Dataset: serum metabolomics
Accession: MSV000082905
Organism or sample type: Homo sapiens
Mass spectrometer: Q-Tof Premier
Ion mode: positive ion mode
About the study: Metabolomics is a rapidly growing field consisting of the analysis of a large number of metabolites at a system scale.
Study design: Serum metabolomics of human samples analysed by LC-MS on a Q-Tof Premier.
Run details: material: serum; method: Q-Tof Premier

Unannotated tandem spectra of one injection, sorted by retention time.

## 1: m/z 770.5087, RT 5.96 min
peaks = {361.2361: 100, 447.2415: 82, 359.2104: 74, 133.0882: 72, 375.2127: 60, 377.2305: 57, 221.1477: 52, 355.2585: 44, 448.2382: 41, 448.2502: 41}

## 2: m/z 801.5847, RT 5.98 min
peaks = {355.2645: 100, 373.2766: 70, 357.2812: 47, 801.5908: 38, 391.2882: 7, 337.2495: 6, 393.2239: 4, 783.5806: 3}

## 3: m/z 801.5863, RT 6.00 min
peaks = {355.2642: 100, 373.2743: 64, 357.2797: 53, 801.5817: 39, 393.1976: 7, 337.2542: 6, 391.2814: 5}

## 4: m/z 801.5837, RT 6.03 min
peaks = {355.2636: 100, 373.2748: 61, 357.2791: 53, 801.5876: 32, 391.2844: 6, 393.1941: 6, 337.2518: 4, 356.2659: 4, 783.5797: 3}

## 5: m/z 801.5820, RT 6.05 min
peaks = {355.2639: 100, 373.2752: 53, 357.2794: 51, 801.5886: 25, 391.2856: 6, 337.2515: 5, 783.5744: 3}

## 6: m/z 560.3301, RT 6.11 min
peaks = {184.0741: 100, 542.3246: 61, 560.3254: 12, 501.2491: 11, 524.3125: 5, 125.0014: 5, 86.0983: 3}

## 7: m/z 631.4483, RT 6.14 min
peaks = {631.4485: 100, 147.1019: 34, 89.0607: 32, 133.0858: 31, 59.0513: 20, 205.1423: 20, 103.0761: 18, 622.9441: 16, 177.1100: 16, 307.2203: 13}

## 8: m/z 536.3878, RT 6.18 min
peaks = {281.0514: 100, 518.3224: 77, 184.0723: 45, 415.0345: 22, 326.9631: 20, 503.1021: 19, 147.0648: 17, 519.1358: 10, 341.0191: 10, 265.0201: 10}

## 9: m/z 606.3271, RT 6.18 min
peaks = {547.2433: 100, 606.3232: 82, 423.2500: 33, 477.2986: 11, 104.1080: 8, 459.2881: 5, 162.0213: 4}

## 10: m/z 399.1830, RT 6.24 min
peaks = {399.1859: 100, 381.3179: 30, 159.1196: 8, 173.1324: 7, 119.0889: 7, 335.1883: 7, 133.1032: 6, 195.0603: 5, 107.0849: 5, 385.3728: 4}

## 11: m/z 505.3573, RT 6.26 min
peaks = {133.0869: 100, 487.2698: 54, 205.1429: 48, 89.0619: 45, 469.2380: 38, 249.1684: 33, 469.2075: 30, 59.0512: 27, 103.0776: 27, 487.3088: 23}

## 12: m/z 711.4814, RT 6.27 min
peaks = {89.0616: 100, 133.0847: 90, 399.1845: 70, 351.2145: 65, 177.1092: 62, 335.2159: 57, 375.2079: 56, 375.2339: 56, 363.2140: 55, 147.0998: 55}

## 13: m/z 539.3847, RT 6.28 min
peaks = {521.3392: 100, 89.0603: 52, 184.0753: 48, 281.0505: 31, 282.0489: 31, 133.0881: 28, 284.0490: 27, 147.1015: 26, 283.0477: 26, 506.0957: 25}

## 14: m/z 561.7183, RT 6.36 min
peaks = {543.3286: 100, 184.0734: 61, 525.3175: 16, 185.0767: 14, 104.1079: 13, 544.3282: 7, 124.9996: 5, 285.2196: 5, 86.0976: 4}

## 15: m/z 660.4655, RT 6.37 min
peaks = {660.4659: 100, 477.1732: 47, 133.0872: 25, 89.0606: 25, 147.1019: 21, 614.2567: 17, 191.1299: 15, 600.2203: 14, 205.1429: 13, 59.0510: 12}

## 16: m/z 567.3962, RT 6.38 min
peaks = {184.0729: 100, 89.0606: 59, 133.0861: 52, 147.1009: 51, 507.2907: 29, 489.2781: 27, 177.1143: 25, 191.1288: 24, 59.0520: 22, 549.3061: 22}

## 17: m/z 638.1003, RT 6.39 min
peaks = {133.0852: 100, 89.0608: 85, 638.1029: 84, 147.1018: 72, 59.0521: 66, 103.0773: 66, 359.2057: 52, 205.1420: 51, 629.9413: 49, 191.1279: 47}

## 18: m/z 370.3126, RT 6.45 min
peaks = {85.0301: 100, 311.2223: 19, 144.1018: 7, 209.1899: 6, 60.0832: 6, 191.1797: 5}

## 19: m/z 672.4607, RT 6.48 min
peaks = {338.2368: 100, 337.2370: 95, 357.2016: 77, 133.0864: 61, 335.2224: 49, 147.1007: 48, 89.0618: 38, 358.1998: 32, 177.1151: 28, 333.2056: 27}

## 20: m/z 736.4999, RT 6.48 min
peaks = {736.4996: 100, 400.2190: 50, 383.2122: 38, 399.2056: 27, 399.1688: 22, 384.2270: 19, 133.0869: 19, 718.4043: 15, 89.0630: 13, 399.2234: 11}

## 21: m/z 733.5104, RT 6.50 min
peaks = {733.5162: 100, 133.0863: 19, 89.0612: 11, 147.1016: 10, 381.2054: 9, 383.2143: 8, 177.1116: 8, 191.1284: 7, 337.2191: 7, 249.1706: 6}

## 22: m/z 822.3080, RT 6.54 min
peaks = {822.3105: 100, 391.0381: 83, 805.2847: 75, 435.0650: 39, 479.0909: 28, 133.0868: 9, 523.1125: 8, 177.1131: 6, 89.0615: 5, 761.2529: 3}

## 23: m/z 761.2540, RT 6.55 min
peaks = {391.0373: 100, 761.2556: 93, 435.0627: 38, 479.0906: 25, 133.0860: 11, 523.1146: 7, 177.1119: 6, 89.0613: 6, 717.2300: 5}

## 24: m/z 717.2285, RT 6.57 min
peaks = {717.2315: 100, 391.0388: 100, 435.0641: 47, 479.0885: 28, 133.0870: 11, 523.1169: 8, 89.0619: 6, 177.1133: 6, 673.2039: 4, 383.2201: 4}

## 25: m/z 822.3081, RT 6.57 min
peaks = {822.3041: 100, 391.0360: 34, 805.2795: 29, 435.0635: 13, 479.0903: 11, 762.2545: 10, 133.0869: 5, 89.0604: 3, 177.1117: 3, 805.3516: 2}

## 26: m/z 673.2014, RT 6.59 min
peaks = {391.0370: 100, 673.2047: 84, 435.0640: 40, 479.0894: 28, 133.0864: 10, 89.0612: 8, 523.1134: 4, 177.1127: 4, 629.1863: 3}

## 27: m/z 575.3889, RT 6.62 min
peaks = {575.3838: 100, 479.1834: 91, 133.0872: 79, 89.0614: 75, 147.1017: 51, 87.0500: 43, 515.1945: 38, 497.1783: 37, 103.0740: 34, 191.1267: 29}

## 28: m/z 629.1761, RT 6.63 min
peaks = {391.0363: 100, 629.1785: 97, 435.0607: 37, 479.0918: 19, 89.0611: 10, 133.0855: 9, 523.1172: 6, 177.1133: 5}

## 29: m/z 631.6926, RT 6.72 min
peaks = {133.0866: 100, 89.0621: 90, 147.1015: 82, 103.0765: 48, 59.0510: 37, 618.4508: 34, 129.0931: 33, 235.1514: 33, 191.1314: 33, 177.1126: 31}

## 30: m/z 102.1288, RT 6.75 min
peaks = {102.1295: 100, 58.0681: 83, 60.0843: 82, 74.1002: 36, 72.0838: 9, 57.0731: 6, 60.0509: 3}
